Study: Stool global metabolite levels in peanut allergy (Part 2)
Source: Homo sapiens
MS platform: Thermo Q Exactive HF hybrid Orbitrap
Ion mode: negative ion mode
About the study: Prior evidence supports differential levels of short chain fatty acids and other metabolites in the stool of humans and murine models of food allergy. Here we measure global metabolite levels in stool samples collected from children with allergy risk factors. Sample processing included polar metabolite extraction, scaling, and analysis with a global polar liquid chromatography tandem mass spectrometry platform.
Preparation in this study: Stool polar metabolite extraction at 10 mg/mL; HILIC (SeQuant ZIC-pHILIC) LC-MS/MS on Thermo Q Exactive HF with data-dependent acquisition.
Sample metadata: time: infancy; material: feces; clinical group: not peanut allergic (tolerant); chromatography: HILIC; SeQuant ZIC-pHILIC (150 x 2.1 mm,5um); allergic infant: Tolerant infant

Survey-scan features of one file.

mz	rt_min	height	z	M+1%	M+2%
437.1454	7.23	4.8e4	-	-	-
121.0574	7.25	1.8e5	-	-	-
186.0448	7.25	1.5e5	-	-	-
95.9790	7.25	7.9e4	-	-	-
113.0346	7.25	7.5e4	-	-	-
253.0928	7.25	7.2e4	-	-	-
200.0558	7.25	6.8e4	-	-	-
149.0271	7.25	6.8e4	-	-	-
72.9919	7.25	5.8e4	-	-	-
145.0497	7.25	5.5e4	-	-	-
180.9805	7.25	5.4e4	-	-	-
131.0706	7.27	1.1e5	-	-	-
301.1400	7.27	8.7e4	-	-	-
146.0451	7.27	8.2e4	-	-	-
269.1395	7.27	5.3e4	-	-	-
111.0191	7.29	2.2e5	-	-	-
101.0233	7.29	1.2e5	-	-	-
357.2504	7.29	1.1e5	-	-	-
143.0703	7.29	1.1e5	-	-	-
179.0552	7.29	9.2e4	-	-	-
321.0825	7.29	8.9e4	-	-	-
237.0370	7.29	8.1e4	-	-	-
171.1382	7.29	7.0e4	-	-	-
217.0823	7.29	6.8e4	-	-	-
75.0076	7.29	5.8e4	-	-	-
221.0121	7.29	5.3e4	-	-	-
361.0750	7.29	5.1e4	-	-	-
151.0394	7.31	1.8e5	-	-	-
279.1083	7.31	1.1e5	-	-	-
355.0492	7.31	1.1e5	-	-	-
159.0293	7.31	1.0e5	-	-	-
253.1192	7.31	9.9e4	-	-	-
205.0347	7.31	5.9e4	-	-	-
219.0504	7.31	4.2e4	-	-	-
90.9702	7.34	1.2e5	-	-	-
88.0394	7.34	6.8e4	-	-	-
88.9636	7.34	4.4e4	-	-	-
150.0554	7.36	1.2e5	-	-	-
173.0561	7.36	7.6e4	-	-	-
262.0865	7.36	6.8e4	-	-	-
95.9791	7.36	6.5e4	-	-	-
123.9014	7.36	5.8e4	-	-	-
197.0562	7.36	4.3e4	-	-	-
174.0764	7.38	1.9e5	-	-	-
146.0454	7.38	6.8e4	-	-	-
193.0167	7.38	4.3e4	-	-	-
149.0273	7.38	4.2e4	-	-	-
184.0607	7.38	4.2e4	-	-	-
98.9658	7.38	4.1e4	-	-	-
151.0253	7.40	9.7e4	-	-	-
159.0293	7.40	7.2e4	-	-	-
113.0349	7.40	6.7e4	-	-	-
353.0877	7.40	5.0e4	-	-	-
128.0344	7.40	4.8e4	-	-	-
72.9920	7.40	4.4e4	-	-	-
215.1397	7.42	1.7e5	-	-	-
116.0708	7.42	7.6e4	-	-	-
200.0559	7.42	4.7e4	-	-	-
362.1642	7.42	4.4e4	-	-	-
93.0178	7.42	4.3e4	-	-	-
74.9927	7.42	4.0e4	-	-	-
90.9702	7.44	9.2e4	-	-	-
101.0234	7.44	7.5e4	-	-	-
231.1234	7.44	7.3e4	-	-	-
287.1249	7.44	5.6e4	-	-	-
92.0207	7.44	4.0e4	-	-	-
131.0707	7.46	1.2e5	-	-	-
379.1719	7.48	1.1e5	1	19	-
151.0602	7.48	8.9e4	-	-	-
328.0881	7.48	5.7e4	-	-	-
166.9565	7.48	5.4e4	-	-	-
87.0299	7.48	5.0e4	-	-	-
174.9853	7.48	4.6e4	-	-	-
184.0611	7.48	4.4e4	-	-	-
80.9642	7.48	4.2e4	-	-	-
229.1078	7.50	8.4e4	-	-	-
243.0481	7.50	7.8e4	-	-	-
289.0719	7.50	4.3e4	-	-	-
266.0993	7.50	4.1e4	-	-	-
358.1982	7.53	1.5e5	-	-	-
87.0588	7.53	8.8e4	-	-	-
114.0494	7.53	5.3e4	-	-	-
132.0907	7.57	1.1e5	-	-	-
143.0707	7.57	1.0e5	-	-	-
267.0830	7.57	8.5e4	-	-	-
131.0836	7.57	7.9e4	-	-	-
235.9528	7.57	5.1e4	-	-	-
174.0401	7.57	4.7e4	-	-	-
411.2384	7.57	4.2e4	-	-	-
135.0114	7.59	1.5e5	-	-	-
87.0294	7.59	1.0e5	-	-	-
204.0872	7.59	9.3e4	-	-	-
131.0706	7.59	9.1e4	-	-	-
237.0883	7.59	8.2e4	-	-	-
373.0920	7.59	7.6e4	-	-	-
129.7350	7.59	5.6e4	3	38	-
130.4393	7.59	5.5e4	-	-	-
342.1040	7.59	4.8e4	-	-	-
368.0830	7.59	4.3e4	-	-	-
129.0916	7.59	4.2e4	-	-	-
